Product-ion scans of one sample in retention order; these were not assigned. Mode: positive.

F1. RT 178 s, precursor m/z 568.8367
* 169.124 -> 7
* 169.170 -> 6
* 199.128 -> 6
* 213.090 -> 11
* 226.119 -> 12
* 228.174 -> 11
* 230.111 -> 100
* 231.112 -> 14
* 235.108 -> 6
* 248.179 -> 6
* 298.178 -> 8
* 302.169 -> 6
* 325.190 -> 7
* 339.206 -> 7
* 437.204 -> 6
* 455.300 -> 7
* 468.241 -> 17
* 553.324 -> 6

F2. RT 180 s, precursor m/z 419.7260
* 128.114 -> 13
* 137.070 -> 15
* 155.079 -> 31
* 156.085 -> 15
* 173.129 -> 13
* 194.117 -> 12
* 213.104 -> 22
* 217.126 -> 22
* 223.140 -> 15
* 230.110 -> 100
* 231.111 -> 18
* 240.168 -> 15
* 245.146 -> 12
* 289.120 -> 19
* 325.214 -> 16
* 337.225 -> 19
* 365.222 -> 13
* 399.211 -> 12

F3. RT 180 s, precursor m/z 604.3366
* 115.091 -> 9
* 147.076 -> 9
* 173.125 -> 9
* 195.110 -> 13
* 201.070 -> 11
* 211.141 -> 12
* 215.111 -> 8
* 226.083 -> 13
* 226.118 -> 22
* 248.121 -> 39
* 249.122 -> 18
* 308.196 -> 11
* 339.136 -> 8
* 340.161 -> 25
* 453.246 -> 36
* 522.254 -> 9
* 555.316 -> 100
* 556.323 -> 27

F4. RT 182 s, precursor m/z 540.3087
* 155.977 -> 6
* 169.136 -> 6
* 186.123 -> 6
* 200.137 -> 47
* 201.142 -> 6
* 215.138 -> 100
* 216.140 -> 18
* 228.135 -> 27
* 230.113 -> 6
* 308.150 -> 6
* 308.189 -> 10
* 309.197 -> 7
* 316.181 -> 10
* 325.183 -> 7
* 385.183 -> 6
* 409.160 -> 7
* 480.474 -> 6
* 498.485 -> 9

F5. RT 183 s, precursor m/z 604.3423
* 130.049 -> 15
* 147.079 -> 16
* 173.129 -> 27
* 213.089 -> 20
* 218.136 -> 14
* 227.115 -> 13
* 294.163 -> 12
* 339.214 -> 11
* 340.145 -> 14
* 340.168 -> 22
* 391.236 -> 11
* 408.234 -> 14
* 413.045 -> 14
* 426.247 -> 14
* 430.701 -> 11
* 458.254 -> 13
* 555.318 -> 100
* 563.027 -> 11

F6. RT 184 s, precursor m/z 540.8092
* 168.975 -> 13
* 200.137 -> 37
* 201.142 -> 13
* 209.082 -> 15
* 215.139 -> 100
* 216.141 -> 25
* 227.095 -> 14
* 228.131 -> 29
* 245.071 -> 16
* 299.929 -> 16
* 308.199 -> 31
* 316.182 -> 16
* 325.153 -> 13
* 426.269 -> 23
* 427.249 -> 25
* 433.942 -> 15
* 519.287 -> 13
* 533.199 -> 16

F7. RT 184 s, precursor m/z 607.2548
* 147.071 -> 10
* 167.113 -> 8
* 184.108 -> 7
* 226.121 -> 16
* 249.104 -> 8
* 249.128 -> 8
* 254.098 -> 8
* 268.162 -> 10
* 289.111 -> 8
* 308.188 -> 9
* 339.228 -> 8
* 340.160 -> 19
* 370.101 -> 8
* 373.132 -> 8
* 403.153 -> 14
* 431.182 -> 13
* 555.307 -> 29
* 607.257 -> 100

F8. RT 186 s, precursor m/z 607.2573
* 147.069 -> 23
* 183.110 -> 22
* 196.122 -> 20
* 211.154 -> 20
* 217.135 -> 26
* 235.123 -> 18
* 296.130 -> 23
* 336.177 -> 21
* 341.163 -> 27
* 376.181 -> 21
* 409.256 -> 20
* 417.991 -> 17
* 449.839 -> 18
* 472.170 -> 32
* 525.585 -> 25
* 555.309 -> 73
* 556.316 -> 38
* 607.258 -> 100

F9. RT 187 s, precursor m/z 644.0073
* 106.050 -> 18
* 110.069 -> 17
* 116.055 -> 22
* 196.118 -> 17
* 199.102 -> 16
* 217.080 -> 19
* 217.139 -> 17
* 234.109 -> 16
* 272.165 -> 30
* 295.175 -> 20
* 296.162 -> 26
* 323.163 -> 15
* 428.206 -> 27
* 429.211 -> 25
* 446.154 -> 17
* 517.274 -> 19
* 610.262 -> 16
* 644.014 -> 100

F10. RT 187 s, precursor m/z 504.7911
* 189.079 -> 16
* 198.125 -> 10
* 213.087 -> 10
* 215.132 -> 11
* 226.114 -> 10
* 230.115 -> 100
* 235.119 -> 13
* 240.130 -> 10
* 245.130 -> 13
* 256.811 -> 10
* 273.159 -> 10
* 308.187 -> 17
* 322.164 -> 13
* 325.171 -> 10
* 339.202 -> 14
* 354.155 -> 11
* 363.176 -> 21
* 433.946 -> 14

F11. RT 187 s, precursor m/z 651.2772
* 106.046 -> 11
* 213.067 -> 14
* 215.137 -> 12
* 226.118 -> 15
* 230.109 -> 100
* 234.111 -> 13
* 252.170 -> 11
* 266.120 -> 12
* 274.132 -> 12
* 277.062 -> 11
* 292.163 -> 14
* 313.033 -> 15
* 313.127 -> 12
* 329.184 -> 17
* 426.254 -> 12
* 560.234 -> 14
* 569.815 -> 13
* 649.260 -> 16

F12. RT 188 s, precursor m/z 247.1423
* 100.074 -> 48
* 120.078 -> 100
* 124.074 -> 33
* 224.832 -> 34
* 245.124 -> 31

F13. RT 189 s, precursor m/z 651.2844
* 169.120 -> 8
* 195.109 -> 14
* 226.115 -> 9
* 230.110 -> 14
* 234.106 -> 7
* 266.135 -> 10
* 314.134 -> 10
* 331.151 -> 10
* 370.229 -> 8
* 389.189 -> 9
* 420.219 -> 8
* 429.198 -> 9
* 448.173 -> 8
* 465.156 -> 13
* 468.260 -> 7
* 489.226 -> 8
* 642.247 -> 9
* 651.279 -> 100

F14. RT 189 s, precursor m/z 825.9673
* 205.108 -> 19
* 228.907 -> 21
* 230.911 -> 22
* 245.897 -> 30
* 299.923 -> 18
* 302.118 -> 33
* 319.932 -> 22
* 321.915 -> 20
* 337.912 -> 27
* 358.884 -> 27
* 439.996 -> 22
* 467.920 -> 21
* 503.950 -> 22
* 610.359 -> 17
* 662.364 -> 18
* 693.850 -> 22
* 693.964 -> 32
* 825.958 -> 100

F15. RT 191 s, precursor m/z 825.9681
* 268.182 -> 8
* 328.970 -> 8
* 357.893 -> 10
* 366.927 -> 10
* 403.158 -> 10
* 419.919 -> 8
* 427.898 -> 9
* 447.186 -> 8
* 467.142 -> 10
* 467.939 -> 10
* 469.924 -> 8
* 534.215 -> 9
* 575.240 -> 10
* 597.994 -> 9
* 668.286 -> 12
* 693.963 -> 13
* 695.948 -> 10
* 825.965 -> 100

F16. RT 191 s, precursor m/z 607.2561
* 171.078 -> 4
* 243.082 -> 4
* 305.158 -> 4
* 315.140 -> 4
* 326.210 -> 5
* 405.161 -> 3
* 416.880 -> 2
* 417.159 -> 3
* 417.701 -> 2
* 419.207 -> 5
* 427.945 -> 6
* 445.215 -> 4
* 467.400 -> 5
* 530.298 -> 4
* 563.376 -> 3
* 570.296 -> 3
* 607.258 -> 100

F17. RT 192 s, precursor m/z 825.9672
* 226.917 -> 18
* 229.927 -> 14
* 243.891 -> 15
* 248.922 -> 16
* 257.934 -> 17
* 263.905 -> 29
* 284.910 -> 15
* 306.089 -> 14
* 323.193 -> 18
* 327.134 -> 13
* 341.169 -> 17
* 375.917 -> 14
* 431.945 -> 17
* 437.197 -> 22
* 502.180 -> 14
* 581.921 -> 22
* 582.941 -> 17
* 825.971 -> 100

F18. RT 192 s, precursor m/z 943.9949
* 183.143 -> 10
* 195.120 -> 11
* 245.903 -> 10
* 272.107 -> 14
* 339.221 -> 8
* 342.170 -> 17
* 350.166 -> 11
* 363.091 -> 11
* 480.097 -> 9
* 520.172 -> 9
* 565.966 -> 11
* 624.033 -> 8
* 654.333 -> 9
* 679.156 -> 11
* 815.477 -> 17
* 838.036 -> 12
* 941.547 -> 14
* 943.983 -> 100

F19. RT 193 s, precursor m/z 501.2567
* 115.084 -> 4
* 121.056 -> 6
* 172.102 -> 4
* 172.122 -> 4
* 173.130 -> 4
* 188.086 -> 4
* 205.092 -> 4
* 218.137 -> 4
* 228.117 -> 5
* 230.113 -> 100
* 231.115 -> 20
* 233.125 -> 6
* 252.133 -> 6
* 262.135 -> 4
* 269.156 -> 4
* 326.210 -> 4
* 365.211 -> 4
* 448.249 -> 4

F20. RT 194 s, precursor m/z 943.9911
* 183.140 -> 9
* 243.149 -> 13
* 259.103 -> 8
* 263.142 -> 12
* 298.155 -> 8
* 357.994 -> 7
* 418.156 -> 7
* 431.192 -> 10
* 453.257 -> 7
* 478.659 -> 10
* 512.272 -> 10
* 659.223 -> 7
* 702.193 -> 7
* 743.363 -> 11
* 798.587 -> 8
* 883.067 -> 10
* 884.518 -> 8
* 943.990 -> 100

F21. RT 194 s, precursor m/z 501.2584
* 101.070 -> 4
* 115.088 -> 3
* 116.071 -> 4
* 141.061 -> 3
* 164.083 -> 4
* 173.128 -> 6
* 174.130 -> 4
* 183.147 -> 5
* 187.996 -> 4
* 227.074 -> 3
* 230.112 -> 100
* 231.115 -> 21
* 245.121 -> 3
* 337.237 -> 6
* 408.212 -> 4
* 439.327 -> 3
* 442.256 -> 6
* 493.759 -> 3

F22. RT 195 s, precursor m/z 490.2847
* 86.095 -> 22
* 173.128 -> 19
* 181.059 -> 16
* 181.093 -> 22
* 226.119 -> 33
* 229.129 -> 16
* 229.157 -> 61
* 230.161 -> 23
* 237.073 -> 21
* 326.206 -> 100
* 327.203 -> 25
* 340.156 -> 47
* 401.060 -> 18
* 405.072 -> 17
* 423.034 -> 14
* 425.253 -> 41
* 437.225 -> 20
* 453.247 -> 28

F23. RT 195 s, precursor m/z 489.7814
* 102.044 -> 12
* 115.086 -> 18
* 173.130 -> 20
* 183.143 -> 9
* 219.939 -> 9
* 226.124 -> 8
* 228.123 -> 11
* 229.147 -> 13
* 260.126 -> 11
* 271.117 -> 13
* 291.142 -> 8
* 326.206 -> 100
* 327.210 -> 15
* 340.147 -> 24
* 362.167 -> 8
* 379.211 -> 8
* 449.995 -> 9
* 453.246 -> 9

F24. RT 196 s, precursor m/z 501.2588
* 116.054 -> 14
* 116.068 -> 12
* 127.036 -> 11
* 173.129 -> 16
* 183.077 -> 11
* 189.000 -> 11
* 203.102 -> 11
* 215.138 -> 40
* 226.116 -> 11
* 230.112 -> 100
* 231.106 -> 14
* 280.210 -> 11
* 326.201 -> 12
* 335.141 -> 14
* 362.141 -> 13
* 381.246 -> 17
* 462.249 -> 11
* 473.284 -> 17

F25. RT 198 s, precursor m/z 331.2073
* 197.072 -> 12
* 288.950 -> 11
* 329.685 -> 7
* 331.208 -> 100

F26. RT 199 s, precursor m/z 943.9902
* 121.048 -> 5
* 229.147 -> 5
* 252.135 -> 10
* 310.127 -> 6
* 343.061 -> 6
* 379.173 -> 5
* 387.219 -> 6
* 451.068 -> 5
* 473.258 -> 5
* 565.034 -> 6
* 580.623 -> 6
* 628.322 -> 6
* 704.676 -> 5
* 842.811 -> 5
* 857.488 -> 5
* 928.203 -> 5
* 934.232 -> 7
* 943.990 -> 100

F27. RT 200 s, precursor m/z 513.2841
* 171.146 -> 16
* 172.150 -> 4
* 195.108 -> 5
* 199.142 -> 21
* 200.148 -> 4
* 208.109 -> 3
* 217.126 -> 3
* 218.143 -> 3
* 245.111 -> 100
* 246.115 -> 12
* 341.167 -> 2
* 342.150 -> 2
* 342.185 -> 9
* 373.171 -> 4
* 414.218 -> 3
* 455.273 -> 10
* 456.264 -> 6
* 472.300 -> 3

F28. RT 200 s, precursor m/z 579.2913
* 136.076 -> 16
* 229.113 -> 19
* 229.152 -> 100
* 230.153 -> 40
* 239.139 -> 15
* 256.140 -> 16
* 267.058 -> 16
* 269.154 -> 14
* 310.149 -> 20
* 342.197 -> 14
* 343.193 -> 26
* 360.170 -> 22
* 365.184 -> 15
* 437.181 -> 18
* 440.255 -> 22
* 461.289 -> 14
* 534.215 -> 18
* 577.443 -> 19

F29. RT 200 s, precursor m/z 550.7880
* 116.069 -> 7
* 120.081 -> 5
* 133.055 -> 4
* 199.999 -> 5
* 213.087 -> 6
* 218.132 -> 6
* 228.905 -> 6
* 230.113 -> 100
* 231.118 -> 14
* 235.146 -> 10
* 240.134 -> 6
* 246.922 -> 6
* 263.141 -> 14
* 264.151 -> 6
* 337.227 -> 8
* 342.191 -> 5
* 365.210 -> 24
* 508.258 -> 8

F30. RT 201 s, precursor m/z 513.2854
* 141.072 -> 9
* 171.121 -> 8
* 171.149 -> 13
* 193.110 -> 6
* 199.145 -> 15
* 209.091 -> 11
* 212.136 -> 6
* 217.140 -> 8
* 245.113 -> 100
* 246.115 -> 15
* 247.118 -> 5
* 296.165 -> 6
* 342.175 -> 8
* 358.207 -> 6
* 414.221 -> 6
* 455.258 -> 26
* 456.264 -> 8
* 472.290 -> 8

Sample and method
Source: Staphylococcus aureus
MS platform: maXis
Study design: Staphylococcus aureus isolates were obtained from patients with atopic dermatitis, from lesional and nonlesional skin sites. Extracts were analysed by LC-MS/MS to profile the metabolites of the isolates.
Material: bacterial isolate extract
Extract: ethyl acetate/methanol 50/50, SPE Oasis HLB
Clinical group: atopic dermatitis
Dataset: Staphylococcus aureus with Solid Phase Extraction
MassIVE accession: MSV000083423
